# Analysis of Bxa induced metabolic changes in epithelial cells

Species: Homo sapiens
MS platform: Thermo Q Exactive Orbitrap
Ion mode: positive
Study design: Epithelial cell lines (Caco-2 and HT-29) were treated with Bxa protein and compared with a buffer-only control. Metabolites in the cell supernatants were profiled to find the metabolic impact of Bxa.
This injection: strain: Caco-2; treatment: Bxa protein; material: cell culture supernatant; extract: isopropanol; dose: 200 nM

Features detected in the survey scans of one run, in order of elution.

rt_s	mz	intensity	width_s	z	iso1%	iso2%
325	214.084	1.8e4	11	-	-	-
325	277.118	2.0e4	4	-	-	-
326	201.984	4.4e4	9	-	-	-
326	466.535	3.5e4	5	-	-	-
326	652.515	2.0e4	3	1	37	-
326	205.073	4.4e4	6	-	-	-
327	477.359	2.9e4	4	2	62	-
327	426.159	2.5e4	7	-	-	-
328	312.130	1.2e5	5	1	14	-
328	183.086	2.0e4	10	-	-	-
328	214.096	1.8e4	6	-	-	-
328	527.403	8.3e4	4	2	63	-
328	334.112	4.1e4	5	1	16	-
328	668.619	2.1e4	5	1	43	-
328	278.009	1.8e4	12	-	-	-
329	283.011	7.0e4	10	-	-	-
329	272.982	4.7e4	10	-	-	-
329	470.351	3.5e4	10	-	-	-
330	387.148	5.0e4	11	1	14	-
330	221.042	3.1e4	12	-	-	-
330	380.942	1.9e4	9	-	-	-
330	320.986	1.8e4	12	-	-	-
330	399.260	3.5e4	4	-	-	-
330	112.050	3.2e4	4	-	-	-
330	152.057	3.0e4	6	-	-	-
330	470.853	1.8e4	8	-	-	-
331	207.072	7.9e4	17	1	7	-
331	155.054	7.1e4	4	-	-	-
331	454.184	6.1e4	2	1	32	-
331	205.063	4.8e4	12	-	-	-
331	205.064	4.2e4	5	-	-	-
331	226.082	1.9e5	4	-	-	-
331	189.094	1.4e5	17	1	7	-
331	248.064	1.0e5	4	1	11	-
331	204.087	6.4e4	8	1	10	-
331	205.074	4.7e4	8	-	-	-
331	174.039	4.4e4	4	-	-	-
331	222.097	4.0e4	12	-	-	-
332	494.812	1.4e5	2	1	13	-
332	471.796	5.0e4	3	-	-	-
332	453.786	2.6e4	3	-	-	-
332	492.817	2.5e4	3	-	-	-
332	303.884	2.4e4	3	-	-	-
332	490.818	2.3e4	2	-	-	-
332	463.845	2.1e4	5	2	39	-
332	227.086	2.0e4	4	-	-	-
332	260.053	1.9e4	11	-	-	-
332	380.165	6.5e4	3	1	32	-
333	513.388	4.1e4	3	2	56	-
333	463.343	4.6e4	4	1	18	-
333	372.250	2.7e4	4	-	-	-
333	274.983	2.0e4	5	-	-	-
333	204.087	7.1e4	2	-	-	-
333	327.202	5.6e4	6	1	17	-
333	652.515	5.1e4	4	1	42	-
333	205.074	3.3e4	7	-	-	-
333	267.155	3.1e4	6	-	-	-
333	750.543	2.6e4	4	1	47	-
333	139.988	2.3e4	6	-	-	-
334	186.076	3.3e4	10	-	-	-
334	420.200	6.3e4	2	1	29	-
334	296.046	4.7e4	30	-	-	-
334	502.349	3.0e4	4	2	47	-
334	349.184	3.5e4	4	-	-	-
334	372.260	2.1e4	5	-	-	-
334	288.280	1.8e4	12	-	-	-
335	724.528	3.1e4	2	1	50	-
335	353.936	3.4e4	21	-	-	-
335	280.044	3.2e4	4	-	-	-
335	404.164	3.2e4	4	-	-	-
336	394.180	4.5e4	2	1	28	-
336	768.554	4.0e4	3	1	44	-
336	421.181	1.9e4	4	-	-	-
336	155.081	2.2e4	4	-	-	-
337	136.062	1.6e5	4	1	5	-
337	238.059	4.2e4	5	-	-	-
337	499.372	2.6e4	3	2	66	-
337	400.147	2.4e4	7	-	-	-
337	549.417	9.1e4	3	2	52	-
337	326.378	7.4e4	4	1	20	-
338	314.306	3.1e4	20	1	23	-
338	123.100	2.4e4	56	-	-	-
338	344.316	2.3e4	21	-	-	-
338	346.180	2.5e4	3	-	-	-
339	402.243	1.7e5	2	1	29	6
339	205.074	2.4e4	9	-	-	-
340	368.259	1.1e5	3	1	25	-
340	359.335	7.6e4	11	-	-	-
340	242.284	5.8e4	5	1	19	-
340	486.111	3.8e4	8	-	-	-
340	360.363	3.8e4	4	1	28	-
340	492.364	2.5e4	6	2	43	-
340	744.554	2.0e4	2	1	28	-
340	332.307	1.9e4	10	-	-	-
340	144.982	1.7e5	49	-	-	-
340	286.274	8.6e4	21	-	-	-
341	298.347	1.1e5	4	1	20	-
341	478.322	4.1e4	3	1	39	-
341	386.215	1.5e5	3	1	27	4
341	295.094	1.2e5	8	1	14	-
